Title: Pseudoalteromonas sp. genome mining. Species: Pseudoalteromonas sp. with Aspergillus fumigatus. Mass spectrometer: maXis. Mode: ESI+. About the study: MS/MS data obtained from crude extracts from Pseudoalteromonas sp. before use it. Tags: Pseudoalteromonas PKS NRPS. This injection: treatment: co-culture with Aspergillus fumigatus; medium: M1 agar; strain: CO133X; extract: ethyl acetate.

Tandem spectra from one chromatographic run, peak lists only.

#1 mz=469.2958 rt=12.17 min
peak_list = {451.330: 100, 377.258: 91, 136.110: 58, 353.258: 51, 349.263: 51, 221.210: 44, 339.242: 41, 452.336: 38, 365.258: 36, 378.262: 31}

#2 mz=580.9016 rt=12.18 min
peak_list = {117.088: 100, 353.259: 96, 233.172: 74, 175.131: 73, 339.245: 53, 181.131: 30, 354.257: 29, 389.251: 27, 578.036: 25, 291.216: 23}

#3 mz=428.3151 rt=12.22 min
peak_list = {365.256: 100, 366.260: 23, 353.257: 15, 355.272: 12, 337.261: 11, 254.188: 9, 220.204: 7, 222.220: 6, 311.210: 6, 136.110: 5}

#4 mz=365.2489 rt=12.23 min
peak_list = {239.116: 100, 337.266: 71, 254.191: 30, 253.129: 29, 109.047: 27, 108.042: 26, 144.042: 23, 220.209: 22, 223.119: 21, 363.183: 21}

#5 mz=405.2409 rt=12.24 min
peak_list = {375.235: 100, 224.235: 49, 389.254: 43, 264.231: 36, 276.122: 30, 376.245: 29, 137.006: 18, 171.013: 17, 260.197: 13, 206.189: 12}

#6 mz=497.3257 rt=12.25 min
peak_list = {325.224: 100, 479.329: 40, 339.243: 38, 130.064: 36, 136.110: 29, 461.315: 28, 353.256: 25, 326.229: 23, 193.180: 23, 193.014: 11}

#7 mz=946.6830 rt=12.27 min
peak_list = {157.119: 100, 942.782: 89, 943.782: 34, 215.162: 33, 944.797: 15, 158.124: 15, 941.784: 13, 175.131: 12, 115.072: 10, 335.220: 9}

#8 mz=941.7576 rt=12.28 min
peak_list = {335.217: 100, 657.513: 27, 157.121: 24, 336.223: 19, 658.513: 16, 608.560: 15, 215.163: 13, 939.740: 12, 277.212: 11, 117.088: 11}

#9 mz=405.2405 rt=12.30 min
peak_list = {375.239: 100, 376.242: 22, 377.244: 4}

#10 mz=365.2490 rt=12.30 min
peak_list = {239.114: 100, 337.258: 56, 238.106: 54, 240.122: 32, 237.104: 31, 220.202: 26, 136.109: 23, 254.190: 23, 262.208: 20, 253.131: 20}

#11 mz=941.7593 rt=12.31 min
peak_list = {335.218: 100, 657.506: 40, 177.107: 32, 215.165: 29, 277.216: 28, 658.494: 26, 608.563: 23, 939.755: 22, 491.290: 21, 939.419: 19}

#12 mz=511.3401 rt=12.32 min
peak_list = {339.241: 100, 493.343: 47, 340.245: 23, 136.110: 16, 494.348: 15, 207.197: 15, 475.326: 13, 246.183: 9, 353.255: 7, 97.087: 7}

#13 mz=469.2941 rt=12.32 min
peak_list = {381.251: 100, 339.242: 71, 136.111: 54, 363.242: 47, 353.258: 42, 340.242: 33, 265.134: 33, 207.197: 30, 335.247: 27, 97.086: 26}

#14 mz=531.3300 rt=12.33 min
peak_list = {382.293: 100, 282.204: 70, 238.214: 45, 383.297: 20, 283.207: 13, 170.079: 10, 529.352: 7, 266.211: 6, 136.060: 6, 366.304: 6}

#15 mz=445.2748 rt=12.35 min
peak_list = {325.225: 100, 427.271: 76, 136.110: 54, 193.180: 40, 326.229: 27, 339.245: 25, 353.254: 23, 428.273: 19, 232.168: 17, 336.218: 15}

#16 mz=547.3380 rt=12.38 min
peak_list = {545.405: 100, 529.341: 93, 353.264: 42, 339.242: 30, 530.326: 28, 545.338: 23, 380.316: 23, 370.249: 21, 531.314: 20, 340.254: 20}

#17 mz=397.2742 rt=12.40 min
peak_list = {379.273: 100, 380.276: 27, 339.241: 27, 325.226: 26, 136.110: 25, 351.275: 16, 268.206: 12, 239.116: 10, 193.180: 9, 207.194: 8}

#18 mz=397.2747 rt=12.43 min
peak_list = {379.272: 100, 353.256: 54, 136.110: 51, 339.242: 42, 380.276: 28, 311.207: 23, 260.197: 21, 220.204: 20, 354.263: 15, 351.274: 14}

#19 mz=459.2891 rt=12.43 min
peak_list = {339.242: 100, 441.288: 56, 136.110: 31, 340.242: 29, 442.291: 22, 207.197: 19, 421.323: 16, 246.184: 15, 350.236: 13, 353.252: 11}

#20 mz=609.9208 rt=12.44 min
peak_list = {117.088: 100, 175.131: 83, 233.172: 55, 447.291: 25, 313.195: 24, 355.068: 21, 255.157: 20, 563.376: 19, 291.213: 18, 353.263: 18}

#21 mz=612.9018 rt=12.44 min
peak_list = {117.089: 100, 611.389: 83, 233.171: 54, 355.075: 46, 371.240: 42, 175.132: 37, 313.200: 34, 339.239: 33, 291.212: 27, 505.333: 24}

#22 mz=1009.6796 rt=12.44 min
peak_list = {157.121: 100, 1005.751: 39, 1006.747: 31, 158.121: 23, 115.074: 21, 216.164: 14, 215.167: 14, 99.079: 11, 1007.763: 11}

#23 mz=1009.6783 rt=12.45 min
peak_list = {157.121: 100, 215.164: 62, 1005.742: 49, 158.123: 38, 1006.751: 25, 99.078: 16, 1004.749: 15, 117.093: 11}

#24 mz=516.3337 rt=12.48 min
peak_list = {157.121: 100, 381.257: 96, 115.074: 86, 371.240: 68, 339.240: 65, 353.246: 65, 487.318: 63, 429.278: 62, 340.244: 60, 495.328: 53}

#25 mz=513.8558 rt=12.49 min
peak_list = {339.242: 100, 340.247: 30, 493.340: 29, 157.120: 25, 494.344: 22, 475.331: 16, 207.196: 11, 99.079: 10, 354.266: 10, 371.239: 8}

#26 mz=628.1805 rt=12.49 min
peak_list = {355.067: 100, 223.061: 65, 299.059: 65, 285.008: 46, 356.070: 39, 281.051: 38, 266.998: 37, 225.043: 31, 359.028: 22, 357.070: 21}

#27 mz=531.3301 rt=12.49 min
peak_list = {382.293: 100, 282.203: 67, 238.215: 42, 383.299: 23, 283.209: 10, 529.338: 7, 170.078: 6, 239.219: 6, 366.298: 4, 384.306: 4}

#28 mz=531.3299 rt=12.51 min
peak_list = {382.294: 100, 282.204: 83, 238.214: 55, 383.295: 23, 283.208: 18, 170.077: 15, 529.349: 9, 278.172: 7, 239.219: 7, 236.201: 7}

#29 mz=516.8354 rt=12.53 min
peak_list = {339.245: 100, 341.251: 71, 499.269: 67, 479.347: 66, 325.224: 64, 353.255: 61, 372.286: 53, 455.276: 50, 496.345: 50, 356.133: 48}

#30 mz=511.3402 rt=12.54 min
peak_list = {339.242: 100, 493.340: 26, 340.245: 22, 475.330: 18, 136.110: 16, 207.197: 11, 494.340: 10, 246.184: 10, 476.333: 10, 97.089: 6}

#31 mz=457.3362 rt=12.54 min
peak_list = {353.257: 100, 136.109: 55, 339.241: 44, 354.258: 40, 363.241: 36, 421.319: 35, 272.198: 32, 371.271: 29, 364.243: 22, 221.213: 22}

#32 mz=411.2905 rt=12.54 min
peak_list = {393.286: 100, 325.225: 90, 136.110: 37, 394.293: 36, 353.256: 35, 97.085: 21, 193.182: 21, 326.231: 20, 339.242: 19, 232.169: 19}

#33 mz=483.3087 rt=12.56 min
peak_list = {395.266: 100, 353.257: 97, 377.260: 56, 396.269: 36, 136.109: 31, 221.212: 30, 354.259: 28, 456.338: 26, 260.199: 25, 379.270: 17}

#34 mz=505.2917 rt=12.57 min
peak_list = {339.246: 100, 375.238: 80, 503.320: 54, 365.258: 50, 503.279: 49, 441.296: 37, 354.262: 35, 238.220: 34, 418.254: 33, 503.401: 32}

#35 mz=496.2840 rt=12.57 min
peak_list = {339.245: 100, 130.062: 78, 128.049: 52, 156.042: 50, 478.287: 49, 365.154: 45, 323.248: 45, 131.067: 31, 479.295: 27, 351.241: 21}

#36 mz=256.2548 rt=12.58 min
peak_list = {210.112: 100, 212.130: 97, 102.089: 92, 154.081: 55, 155.060: 43, 254.257: 42, 112.074: 40, 213.133: 37, 116.100: 31, 127.075: 31}

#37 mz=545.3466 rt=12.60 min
peak_list = {396.309: 100, 296.220: 75, 252.230: 35, 397.315: 28, 297.225: 11, 253.233: 11, 170.080: 11, 280.227: 7, 529.340: 6, 250.217: 5}

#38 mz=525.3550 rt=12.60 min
peak_list = {353.257: 100, 507.359: 56, 354.264: 28, 508.358: 24, 489.347: 16, 136.110: 15, 221.211: 15, 273.194: 12, 260.198: 12, 363.244: 11}

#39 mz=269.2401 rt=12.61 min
peak_list = {225.159: 100, 168.101: 31, 226.143: 23, 167.113: 20, 207.149: 13, 140.101: 8, 169.100: 8, 225.242: 7, 122.094: 6, 208.147: 5}

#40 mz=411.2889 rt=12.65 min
peak_list = {339.243: 100, 393.288: 58, 136.110: 30, 340.246: 28, 246.182: 22, 394.291: 16, 207.195: 14, 97.086: 6, 311.241: 6, 325.222: 6}

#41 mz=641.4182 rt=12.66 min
peak_list = {356.138: 100, 357.139: 21, 117.087: 16, 175.130: 14, 498.278: 13, 233.176: 11, 202.086: 11, 491.330: 7, 234.175: 5, 389.249: 5}

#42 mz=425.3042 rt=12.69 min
peak_list = {407.304: 100, 339.242: 74, 136.111: 49, 353.260: 42, 408.306: 26, 207.198: 15, 246.180: 15, 206.188: 14, 97.086: 14, 260.201: 13}

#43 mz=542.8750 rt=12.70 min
peak_list = {396.310: 100, 296.221: 33, 157.120: 28, 397.316: 23, 353.257: 13, 252.227: 8, 429.277: 8, 380.319: 6, 339.238: 6, 170.077: 6}

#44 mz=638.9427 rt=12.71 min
peak_list = {356.137: 100, 175.129: 83, 117.090: 77, 233.171: 73, 186.122: 60, 447.291: 39, 371.236: 29, 357.139: 26, 313.195: 26, 637.429: 23}

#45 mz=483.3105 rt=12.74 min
peak_list = {395.267: 100, 377.256: 40, 353.255: 36, 396.271: 30, 465.309: 14, 221.214: 9, 265.134: 8, 354.267: 8, 378.258: 7, 481.283: 6}

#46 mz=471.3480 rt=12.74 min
peak_list = {353.259: 100, 339.242: 65, 435.337: 50, 407.300: 32, 136.110: 32, 221.210: 27, 357.252: 24, 354.260: 23, 207.197: 21, 258.191: 19}

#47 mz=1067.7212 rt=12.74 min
peak_list = {157.121: 100, 355.078: 53, 1063.790: 37, 372.112: 37, 217.084: 29, 158.120: 27, 166.128: 27, 246.163: 27, 281.067: 26, 101.094: 26}

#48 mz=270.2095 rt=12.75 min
peak_list = {225.159: 100, 168.102: 48, 207.147: 23, 226.154: 22, 167.116: 19, 140.106: 18, 169.100: 13, 98.058: 11, 126.089: 5, 141.089: 5}

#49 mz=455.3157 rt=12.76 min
peak_list = {339.242: 100, 363.241: 89, 353.256: 51, 136.110: 42, 437.315: 37, 340.244: 30, 354.267: 29, 381.249: 23, 407.307: 22, 265.132: 22}

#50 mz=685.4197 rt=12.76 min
peak_list = {223.062: 100, 631.257: 94, 325.230: 91, 277.217: 71, 147.111: 67, 669.418: 64, 552.321: 61, 357.903: 60, 496.274: 59, 619.411: 59}

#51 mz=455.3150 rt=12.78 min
peak_list = {353.257: 100, 339.238: 80, 407.306: 79, 136.110: 61, 363.242: 54, 437.317: 29, 408.310: 28, 246.183: 25, 364.246: 24, 340.239: 24}

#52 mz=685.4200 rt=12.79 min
peak_list = {683.458: 100, 631.258: 77, 497.272: 62, 496.286: 57, 627.257: 50, 557.341: 48, 223.060: 46, 629.278: 45, 682.280: 44, 215.138: 43}

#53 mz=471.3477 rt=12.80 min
peak_list = {353.257: 100, 407.303: 49, 455.305: 47, 136.110: 43, 354.263: 40, 339.247: 33, 435.336: 27, 377.257: 26, 260.203: 25, 146.057: 25}

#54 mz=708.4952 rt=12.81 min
peak_list = {607.393: 100, 495.263: 92, 551.321: 78, 633.468: 44, 663.454: 44, 552.330: 36, 664.450: 34, 439.199: 33, 608.393: 29, 705.478: 26}

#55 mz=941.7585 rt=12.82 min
peak_list = {335.218: 100, 658.514: 21, 657.501: 18, 629.469: 13, 939.408: 11, 939.664: 8, 685.531: 8, 278.219: 8, 223.062: 7, 355.081: 7}

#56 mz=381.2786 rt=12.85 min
peak_list = {381.279: 100, 336.227: 97, 291.167: 77, 234.108: 35, 365.257: 22, 146.057: 20, 263.136: 19, 185.108: 13, 95.088: 12, 112.072: 12}

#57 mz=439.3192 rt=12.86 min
peak_list = {421.319: 100, 339.240: 91, 136.109: 65, 353.255: 57, 422.320: 43, 207.196: 30, 340.245: 19, 325.229: 16, 354.260: 15, 206.186: 12}

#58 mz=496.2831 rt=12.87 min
peak_list = {156.043: 100, 128.046: 59, 339.242: 56, 365.152: 42, 130.065: 37, 323.250: 36, 478.282: 36, 479.288: 21, 353.258: 20, 136.108: 16}

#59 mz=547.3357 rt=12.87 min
peak_list = {396.317: 100, 529.336: 97, 545.362: 76, 530.342: 59, 296.220: 55, 195.100: 43, 397.314: 42, 545.406: 42, 375.243: 37, 252.233: 37}

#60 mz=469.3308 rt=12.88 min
peak_list = {339.242: 100, 353.252: 70, 136.107: 43, 407.303: 40, 455.302: 38, 221.212: 31, 354.257: 27, 367.274: 24, 246.185: 20, 207.192: 20}
